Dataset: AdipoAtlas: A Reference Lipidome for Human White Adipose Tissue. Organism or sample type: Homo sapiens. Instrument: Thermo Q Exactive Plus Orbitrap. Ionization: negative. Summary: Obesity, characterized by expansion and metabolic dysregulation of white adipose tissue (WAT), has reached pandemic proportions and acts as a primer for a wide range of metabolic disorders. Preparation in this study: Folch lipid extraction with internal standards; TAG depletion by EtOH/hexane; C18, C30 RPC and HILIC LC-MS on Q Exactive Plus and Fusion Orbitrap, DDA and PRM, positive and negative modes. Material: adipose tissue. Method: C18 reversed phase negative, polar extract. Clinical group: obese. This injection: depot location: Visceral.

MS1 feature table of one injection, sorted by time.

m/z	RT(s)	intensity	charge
277.181	192	2.2e5	1
458.861	195	4.1e4	-
288.937	197	8.1e4	-
295.174	199	4.7e4	-
288.937	201	8.4e4	-
339.218	203	4.0e4	-
501.100	203	5.0e4	1
288.937	205	8.5e4	-
277.144	207	7.5e4	1
288.937	209	8.0e4	-
266.140	209	4.1e4	-
233.155	211	1.2e6	1
295.228	211	6.1e4	-
195.139	212	6.2e4	-
330.899	212	4.2e4	-
204.957	213	4.4e4	-
247.170	214	4.7e4	-
313.165	214	5.9e4	-
132.868	215	1.3e6	-
303.154	215	1.2e5	-
312.172	215	2.6e5	1
379.156	216	1.6e5	-
447.144	216	5.7e4	-
243.196	216	4.7e4	-
300.067	217	7.7e4	-
288.937	218	7.7e4	-
479.265	218	5.0e4	-
393.250	219	4.3e4	-
213.150	219	4.4e4	-
309.174	221	1.0e6	1
291.160	221	4.9e4	-
390.874	221	4.0e4	-
377.162	222	1.1e5	-
315.254	223	1.3e5	-
271.228	223	5.3e4	-
415.318	224	5.1e4	-
356.924	224	4.4e4	-
326.205	224	6.0e4	-
169.833	225	7.6e4	-
325.202	226	3.2e5	-
328.904	226	9.0e4	-
167.837	226	8.7e4	-
288.937	230	8.2e4	-
288.937	232	9.2e4	-
288.937	234	8.4e4	-
288.937	238	9.1e4	-
168.836	238	5.7e4	-
288.937	240	9.8e4	-
288.937	243	8.1e4	-
243.196	243	4.2e4	-
288.937	245	9.3e4	1
353.200	246	5.8e5	1
295.228	246	3.4e5	1
221.155	246	7.7e4	-
421.188	248	6.2e4	-
345.168	252	4.5e4	-
277.181	252	4.0e5	1
288.937	252	9.4e4	-
288.937	254	9.0e4	-
293.212	254	5.1e4	-
206.973	255	9.4e5	-
319.228	255	2.1e5	1
387.156	255	5.6e4	1
489.214	259	6.7e4	-
172.830	259	4.0e4	-
288.937	259	8.6e4	1
421.227	260	5.9e5	1
465.214	260	3.9e4	-
206.973	261	9.3e5	-
397.226	261	2.7e5	1
339.218	261	7.5e4	-
326.188	262	2.4e5	-
234.150	264	4.3e4	-
461.159	265	7.1e4	1
394.175	266	4.0e4	-
294.182	267	5.8e4	-
393.172	268	2.1e5	-
441.253	268	1.3e5	1
529.147	268	4.1e4	-
294.953	268	1.4e5	-
288.937	269	9.2e4	-
250.145	270	1.1e6	1
297.243	273	2.1e5	-
485.279	274	6.6e4	1
429.154	274	5.8e4	-
378.157	275	4.0e4	-
361.167	275	2.0e5	1
170.833	275	7.2e4	-
507.273	275	5.1e4	-
295.175	276	6.0e4	-
298.247	277	4.1e4	-
538.315	277	1.4e5	-
319.228	278	1.1e5	1
288.937	281	1.0e5	-
206.973	283	8.7e5	-
396.891	284	8.8e4	-
178.978	288	1.3e6	-
357.207	290	2.5e5	1
371.223	290	5.1e4	-
288.937	292	9.9e4	-
